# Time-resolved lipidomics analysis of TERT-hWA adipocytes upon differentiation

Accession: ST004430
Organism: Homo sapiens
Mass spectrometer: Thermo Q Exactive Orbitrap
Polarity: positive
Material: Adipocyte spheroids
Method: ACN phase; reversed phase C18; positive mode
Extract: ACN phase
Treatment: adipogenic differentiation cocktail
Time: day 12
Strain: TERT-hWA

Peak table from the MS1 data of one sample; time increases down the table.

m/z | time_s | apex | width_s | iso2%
334.2227 | 87 | 4.8e4 | 38 | -
253.2162 | 87 | 4.7e4 | 32 | -
330.3005 | 87 | 4.0e4 | 19 | -
280.2273 | 87 | 4.0e4 | 16 | -
398.2906 | 87 | 3.3e4 | 11 | -
277.2162 | 87 | 3.2e4 | 27 | -
351.3303 | 87 | 2.6e4 | 27 | -
404.8394 | 87 | 2.5e4 | 13 | -
420.8123 | 87 | 2.2e4 | 11 | -
413.2307 | 90 | 1.6e5 | 24 | -
342.3005 | 90 | 8.7e4 | 123 | -
288.2535 | 90 | 8.6e4 | 37 | -
466.2935 | 90 | 8.0e4 | 13 | -
364.2845 | 90 | 7.0e4 | 21 | -
348.8253 | 90 | 6.8e4 | 32 | -
364.8106 | 90 | 5.9e4 | 221 | -
366.3006 | 90 | 5.8e4 | 27 | -
380.2799 | 90 | 4.8e4 | 27 | -
416.8132 | 90 | 4.2e4 | 21 | -
409.2339 | 90 | 3.8e4 | 21 | -
292.8636 | 90 | 3.7e4 | 21 | -
266.2117 | 90 | 3.3e4 | 16 | -
456.2304 | 90 | 3.0e4 | 21 | -
422.7693 | 90 | 2.9e4 | 16 | -
352.8243 | 90 | 2.0e4 | 11 | -
384.2751 | 92 | 1.5e5 | 16 | -
277.1800 | 92 | 1.4e5 | 11 | -
291.1951 | 92 | 5.9e4 | 13 | -
325.2209 | 92 | 5.3e4 | 38 | -
430.8411 | 92 | 4.1e4 | 16 | -
290.1963 | 92 | 4.1e4 | 38 | -
407.2839 | 92 | 3.5e4 | 11 | -
309.2421 | 92 | 2.9e4 | 11 | -
307.1883 | 95 | 1.6e5 | 8 | -
339.2167 | 95 | 1.3e5 | 8 | -
382.2587 | 95 | 1.0e5 | 8 | -
286.2744 | 95 | 8.8e4 | 24 | -
346.8804 | 95 | 3.8e4 | 21 | -
362.8662 | 95 | 2.8e4 | 13 | -
266.1390 | 95 | 2.2e4 | 13 | -
265.2162 | 98 | 1.9e5 | 13 | -
288.9222 | 103 | 1.8e5 | 242 | -
356.2798 | 103 | 1.8e5 | 19 | -
415.1060 | 103 | 1.7e5 | 13 | -
425.1349 | 103 | 1.4e5 | 21 | -
251.2010 | 103 | 1.3e5 | 13 | -
313.1895 | 103 | 1.3e5 | 13 | -
425.3675 | 103 | 1.1e5 | 19 | -
289.2163 | 103 | 9.8e4 | 51 | -
284.2228 | 103 | 9.6e4 | 19 | -
294.2642 | 106 | 1.6e5 | 19 | -
271.2270 | 106 | 6.5e4 | 40 | -
368.3164 | 106 | 6.4e4 | 27 | -
324.2533 | 111 | 9.0e4 | 16 | -
285.1311 | 111 | 8.3e4 | 21 | -
294.8660 | 111 | 8.2e4 | 184 | -
340.2613 | 111 | 7.7e4 | 11 | -
273.2212 | 111 | 5.5e4 | 19 | -
320.2071 | 111 | 3.5e4 | 125 | -
266.1391 | 111 | 3.3e4 | 80 | -
332.8403 | 111 | 3.3e4 | 93 | -
252.1811 | 111 | 2.9e4 | 85 | -
319.2254 | 111 | 2.8e4 | 45 | -
262.8882 | 114 | 1.1e5 | 213 | -
528.4116 | 114 | 9.3e4 | 11 | -
352.2485 | 114 | 8.0e4 | 11 | -
310.2017 | 114 | 7.7e4 | 8 | -
352.2847 | 114 | 7.3e4 | 13 | -
348.8255 | 114 | 6.5e4 | 184 | -
362.8533 | 114 | 6.4e4 | 104 | -
366.2639 | 114 | 6.3e4 | 11 | -
350.8223 | 114 | 4.6e4 | 224 | -
402.8249 | 114 | 4.6e4 | 227 | -
358.2955 | 114 | 4.5e4 | 51 | -
307.2264 | 114 | 3.5e4 | 16 | -
277.2162 | 114 | 3.5e4 | 27 | -
284.2069 | 114 | 3.1e4 | 64 | -
457.2778 | 114 | 2.7e4 | 83 | -
296.8630 | 114 | 2.7e4 | 45 | -
488.3589 | 116 | 2.0e5 | 11 | -
820.6000 | 116 | 1.8e5 | 8 | -
255.2322 | 116 | 1.6e5 | 22 | -
484.3851 | 116 | 8.8e4 | 11 | -
318.3003 | 116 | 7.6e4 | 11 | -
281.1732 | 116 | 7.4e4 | 14 | -
276.2172 | 116 | 6.2e4 | 24 | -
346.8805 | 116 | 5.8e4 | 91 | -
374.3268 | 116 | 5.6e4 | 32 | -
702.5012 | 116 | 5.2e4 | 16 | -
362.8660 | 116 | 5.1e4 | 157 | -
316.2484 | 116 | 3.9e4 | 125 | -
482.8560 | 116 | 3.6e4 | 125 | -
322.2729 | 116 | 3.3e4 | 14 | -
366.3009 | 116 | 3.3e4 | 32 | -
275.2008 | 116 | 3.1e4 | 27 | -
422.7695 | 116 | 3.1e4 | 61 | -
300.8224 | 116 | 2.7e4 | 45 | -
332.2432 | 116 | 2.5e4 | 37 | -
444.3318 | 119 | 1.6e5 | 8 | -
320.2584 | 119 | 1.5e5 | 11 | -
440.3591 | 119 | 1.1e5 | 16 | -
658.4746 | 119 | 8.1e4 | 16 | -
255.1746 | 119 | 7.8e4 | 13 | -
272.2587 | 119 | 7.4e4 | 32 | -
614.4480 | 122 | 1.2e5 | 11 | -
400.3064 | 122 | 1.2e5 | 11 | -
386.2909 | 122 | 5.5e4 | 16 | -
624.4434 | 122 | 3.1e4 | 19 | -
364.2844 | 122 | 2.5e4 | 19 | -
398.2905 | 124 | 1.7e5 | 11 | -
570.4223 | 124 | 1.5e5 | 11 | -
396.3326 | 124 | 1.3e5 | 13 | -
275.2373 | 124 | 1.3e5 | 11 | -
372.3113 | 124 | 6.5e4 | 21 | -
403.2476 | 124 | 4.7e4 | 11 | -
602.4295 | 124 | 4.5e4 | 29 | -
386.3271 | 124 | 2.6e4 | 32 | -
526.3960 | 127 | 2.1e5 | 11 | -
439.1507 | 127 | 1.1e5 | 16 | -
335.2793 | 127 | 1.0e5 | 13 | -
766.5316 | 127 | 8.1e4 | 11 | -
491.1125 | 127 | 8.0e4 | 16 | -
429.1219 | 127 | 7.1e4 | 19 | -
507.1384 | 127 | 6.2e4 | 13 | -
513.0951 | 127 | 5.6e4 | 13 | -
299.2008 | 127 | 5.5e4 | 35 | -
394.2395 | 127 | 5.4e4 | 11 | -
497.1095 | 127 | 4.3e4 | 13 | -
417.3150 | 127 | 4.2e4 | 13 | -
412.1896 | 127 | 4.2e4 | 11 | -
356.3164 | 127 | 3.5e4 | 37 | -
340.2119 | 127 | 2.5e4 | 37 | -
722.5057 | 130 | 1.6e5 | 13 | -
305.2690 | 130 | 1.5e5 | 16 | -
317.2089 | 130 | 6.7e4 | 24 | -
558.4032 | 130 | 5.2e4 | 29 | -
580.4169 | 130 | 4.1e4 | 32 | -
575.1259 | 130 | 3.8e4 | 11 | -
370.3319 | 130 | 3.1e4 | 53 | -
401.2326 | 132 | 1.9e5 | 8 | -
383.2219 | 132 | 1.6e5 | 8 | -
418.2591 | 132 | 1.5e5 | 8 | -
390.2854 | 132 | 1.5e5 | 11 | -
356.2798 | 132 | 1.4e5 | 24 | -
312.2533 | 132 | 1.0e5 | 24 | -
367.2094 | 132 | 8.9e4 | 21 | -
384.3111 | 132 | 8.3e4 | 24 | -
362.2538 | 132 | 7.2e4 | 16 | -
536.3906 | 132 | 7.0e4 | 27 | -
271.1696 | 132 | 4.3e4 | 24 | -
295.2267 | 132 | 4.2e4 | 133 | -
284.2222 | 132 | 3.1e4 | 35 | -
318.1661 | 132 | 3.0e4 | 117 | -
380.3186 | 132 | 2.4e4 | 11 | -
389.1121 | 135 | 1.8e5 | 8 | -
516.3068 | 135 | 1.3e5 | 16 | -
340.2847 | 135 | 8.1e4 | 27 | -
514.3772 | 135 | 6.2e4 | 29 | -
253.2161 | 135 | 5.8e4 | 21 | -
466.3745 | 135 | 5.6e4 | 16 | -
338.2324 | 135 | 4.5e4 | 11 | -
293.1742 | 135 | 4.3e4 | 32 | -
391.1078 | 135 | 4.2e4 | 16 | -
307.3038 | 135 | 3.1e4 | 16 | -
299.1467 | 135 | 3.1e4 | 21 | -
388.3426 | 135 | 2.6e4 | 45 | -
442.8276 | 135 | 2.3e4 | 27 | -
251.1645 | 135 | 2.2e4 | 24 | -
269.2090 | 138 | 1.8e5 | 13 | -
422.3481 | 138 | 1.4e5 | 11 | -
258.2794 | 138 | 1.3e5 | 16 | -
261.2427 | 138 | 1.3e5 | 19 | -
284.8701 | 138 | 1.2e5 | 272 | -
278.2693 | 138 | 7.9e4 | 19 | -
852.5688 | 138 | 7.9e4 | 11 | -
336.2904 | 138 | 7.6e4 | 11 | -
586.4531 | 138 | 4.5e4 | 11 | -
348.2383 | 138 | 4.4e4 | 40 | -
549.4161 | 138 | 4.2e4 | 11 | -
287.2007 | 138 | 3.8e4 | 69 | -
492.8660 | 138 | 3.4e4 | 27 | -
373.0697 | 138 | 2.4e4 | 35 | -
376.2849 | 140 | 1.7e5 | 11 | -
529.3828 | 140 | 1.3e5 | 11 | -
808.5422 | 140 | 1.0e5 | 13 | -
314.3055 | 140 | 9.8e4 | 21 | -
269.2478 | 140 | 9.6e4 | 45 | -
313.2160 | 140 | 6.9e4 | 16 | -
470.3510 | 140 | 6.8e4 | 43 | -
542.4269 | 140 | 6.5e4 | 16 | -
352.2335 | 140 | 2.8e4 | 75 | -
420.8119 | 140 | 2.6e4 | 21 | -
436.7977 | 140 | 2.4e4 | 70 | -
507.3696 | 143 | 1.5e5 | 11 | -
378.3217 | 143 | 1.4e5 | 11 | -
350.2906 | 143 | 9.4e4 | 11 | -
420.2598 | 143 | 8.1e4 | 11 | -
498.4006 | 143 | 6.1e4 | 21 | -
305.2462 | 143 | 4.7e4 | 69 | -
466.3170 | 143 | 4.7e4 | 32 | -
